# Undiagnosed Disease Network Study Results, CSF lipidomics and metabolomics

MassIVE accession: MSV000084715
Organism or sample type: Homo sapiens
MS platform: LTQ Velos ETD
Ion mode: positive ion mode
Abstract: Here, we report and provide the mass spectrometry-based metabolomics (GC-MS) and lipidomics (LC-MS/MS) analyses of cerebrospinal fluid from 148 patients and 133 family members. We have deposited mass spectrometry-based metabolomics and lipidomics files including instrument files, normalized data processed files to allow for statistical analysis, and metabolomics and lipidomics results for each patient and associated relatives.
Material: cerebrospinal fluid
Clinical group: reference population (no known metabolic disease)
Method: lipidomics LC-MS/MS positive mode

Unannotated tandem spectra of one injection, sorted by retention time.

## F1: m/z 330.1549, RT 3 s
mz,intensity
145.0846,5
186.1000,15
207.2077,3
238.2331,2
245.0057,7
252.1249,2
258.1363,4
269.9181,2
270.9529,3
272.2871,1
293.9252,1
312.1197,7
313.1354,3
330.1588,100

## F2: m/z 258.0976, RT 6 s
mz,intensity
152.1329,10
166.2078,14
182.1592,14
186.1814,28
186.7832,12
198.0023,46
198.9065,10
212.1073,10
214.1101,12
217.0760,50
223.1230,14
226.1340,12
240.1050,80
241.2404,100

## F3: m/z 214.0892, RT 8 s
mz,intensity
98.1145,6
109.0463,12
111.8672,9
113.9952,7
152.1617,10
153.0200,16
155.1787,12
158.0929,13
158.9130,22
168.1838,22
179.1818,20
182.0222,17
195.8604,48
197.2424,100

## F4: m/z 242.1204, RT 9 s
mz,intensity
81.0098,11
107.9732,10
147.0248,9
157.1824,12
181.1295,19
182.0290,69
183.0602,10
196.1883,10
198.0871,9
200.2086,13
201.0366,25
214.1600,14
224.1526,100
225.0995,40

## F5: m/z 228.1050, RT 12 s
mz,intensity
101.0652,10
165.0192,5
168.0453,11
175.2233,46
193.1951,35
198.2115,5
207.0269,4
209.1633,13
210.1995,23
211.1320,100

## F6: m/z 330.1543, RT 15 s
mz,intensity
73.0752,17
145.1127,22
186.0732,100
207.1996,22
211.0917,11
245.0150,28
258.1026,16
270.0404,22
270.9165,19
272.2779,12
287.8988,16
294.0349,10
312.2401,25
313.1475,36

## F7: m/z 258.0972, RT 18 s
mz,intensity
113.0867,11
124.9851,11
135.0211,12
168.0350,13
173.0176,11
179.1764,26
198.0527,21
200.0348,18
201.2221,35
214.1635,14
217.0367,66
240.1215,90
241.2098,100
254.0375,13

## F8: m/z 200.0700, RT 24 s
mz,intensity
103.1139,7
140.0961,16
154.1699,8
158.0515,6
158.9549,23
182.1563,100
183.1306,7

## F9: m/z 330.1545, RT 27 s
mz,intensity
145.1135,42
186.0916,100
187.0815,12
237.2327,12
244.9587,17
256.0290,14
257.1613,13
258.1514,23
270.2414,37
271.0038,14
272.1377,23
311.3440,31
312.1611,36
313.2146,33

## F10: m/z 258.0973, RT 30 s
mz,intensity
67.0333,16
93.0953,16
173.0933,19
183.8675,23
186.1873,18
198.0412,13
199.1664,23
199.9140,12
201.2498,16
202.2158,20
217.1044,22
223.2431,25
239.7689,60
241.0982,100

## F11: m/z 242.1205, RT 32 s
mz,intensity
80.9584,28
106.0979,11
142.1313,12
149.1807,28
157.0464,20
172.8636,18
182.1210,55
183.0201,41
184.0684,28
196.1197,92
199.1115,12
200.8958,35
224.1482,100
225.2116,32

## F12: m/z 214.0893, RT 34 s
mz,intensity
58.0266,7
150.1852,15
155.9863,18
166.1125,9
168.1114,9
171.1254,18
172.9586,29
179.1695,30
195.1131,11
196.1231,100
197.1021,45

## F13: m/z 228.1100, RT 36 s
mz,intensity
115.1098,13
117.0069,9
150.1148,8
151.1758,8
157.0585,6
168.2136,49
169.1059,6
171.9139,8
175.0163,22
182.1037,5
185.1648,9
193.2389,57
210.1372,65
211.1035,100

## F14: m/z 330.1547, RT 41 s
mz,intensity
145.1718,42
186.0422,100
207.0781,15
238.1948,15
245.0337,13
270.1719,18
272.1079,17
272.9822,13
286.0817,14
288.0409,11
293.9514,10
311.3861,18
312.2140,57
313.2167,18

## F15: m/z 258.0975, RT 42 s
mz,intensity
128.0831,14
138.0350,6
144.1799,20
172.9815,21
180.0691,7
186.0381,42
198.0777,10
198.8830,22
213.1787,12
215.1535,17
216.9365,38
223.1642,19
240.0774,81
241.1644,100

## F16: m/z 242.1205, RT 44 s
mz,intensity
80.9712,49
88.0931,18
124.0011,14
126.1070,18
138.0563,16
182.1928,100
184.1012,15
196.0509,20
197.9887,20
199.2173,27
200.0412,28
207.0970,41
223.8974,85
224.9938,15

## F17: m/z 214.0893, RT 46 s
mz,intensity
95.1331,10
124.1080,10
154.0981,12
157.1059,9
158.0654,100
170.1395,29
171.8464,45
172.8834,38
195.2152,15

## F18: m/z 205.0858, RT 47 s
mz,intensity
69.0696,8
122.0046,13
145.0119,10
147.0247,12
149.0588,100
159.1131,11
161.1126,23
175.1062,4
177.0763,30
188.1414,6

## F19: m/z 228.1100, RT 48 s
mz,intensity
88.0821,5
109.0649,6
140.1422,9
143.9536,7
168.9977,22
171.0048,5
182.1893,18
186.2148,16
192.0981,10
193.2071,45
209.1654,13
210.1294,81
211.2308,100

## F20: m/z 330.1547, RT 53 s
mz,intensity
145.0866,8
186.0667,100
207.2349,33
211.1970,9
212.2095,10
244.8454,26
256.2402,12
258.1299,24
270.7862,17
272.1008,17
287.9460,8
294.0394,19
312.1184,43
313.1221,28

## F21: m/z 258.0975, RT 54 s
mz,intensity
81.0571,20
106.0028,17
144.1062,12
178.0515,9
191.0286,12
198.0843,40
199.1799,14
200.0302,16
215.1673,31
216.1789,11
217.0255,20
219.8095,22
240.0735,79
241.2051,100

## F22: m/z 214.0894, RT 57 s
mz,intensity
81.0350,29
127.0799,22
132.1771,9
135.0186,18
155.0721,45
157.0551,12
158.1149,100
172.2035,6
173.1662,8
179.1716,60
197.2041,94

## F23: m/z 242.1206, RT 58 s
mz,intensity
83.0202,24
140.0973,11
143.0798,46
157.9713,12
170.0723,15
182.0781,71
184.2228,25
186.0814,13
196.1959,10
197.9905,10
200.1361,34
201.0024,33
224.1727,100
225.1414,65

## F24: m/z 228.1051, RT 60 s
mz,intensity
109.1307,19
143.1408,15
165.0140,15
169.1821,5
175.1366,35
182.1490,15
184.1036,10
186.2069,16
187.8189,5
193.1737,79
193.9360,8
203.0432,6
210.1757,100
211.0793,96

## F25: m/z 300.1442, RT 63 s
mz,intensity
106.0767,9
129.0221,11
168.0301,9
181.8081,12
201.0799,10
202.7578,17
210.9804,14
242.1439,18
257.1889,15
258.0154,11
263.7782,8
265.2104,11
282.0842,64
283.1618,100

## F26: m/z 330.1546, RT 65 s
mz,intensity
145.1458,31
186.1485,100
187.1054,13
211.0040,10
244.9108,36
255.1990,14
256.2746,20
258.1839,17
272.0582,15
288.2444,13
293.9845,16
311.3740,14
312.1542,35
313.1682,47

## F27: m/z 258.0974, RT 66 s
mz,intensity
170.2096,15
181.9730,22
186.0949,11
188.0144,8
198.0824,34
198.9057,12
214.0922,11
214.9460,8
216.8960,18
220.0645,12
222.9356,15
233.1447,8
240.1332,100
241.1918,88

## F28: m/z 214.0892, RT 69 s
mz,intensity
86.1212,24
110.0282,8
128.1314,11
137.1755,12
140.1410,12
153.1261,10
155.1951,100
157.0951,51
167.1425,29
169.1736,36
172.2111,11
172.9727,35
186.1449,15

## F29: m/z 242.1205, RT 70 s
mz,intensity
81.0127,29
157.0327,26
170.0482,24
182.0670,100
183.1753,36
196.0638,52
197.0196,46
198.0099,25
200.2572,34
201.0705,42
210.2260,28
214.1728,20
224.2075,80
225.1271,56

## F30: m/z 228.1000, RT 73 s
mz,intensity
128.0353,25
129.1178,19
135.0486,44
164.0347,9
165.0162,9
168.0795,42
168.9550,42
175.1660,32
182.0682,22
186.1906,22
192.2103,13
193.1869,94
205.0599,12
210.1821,100
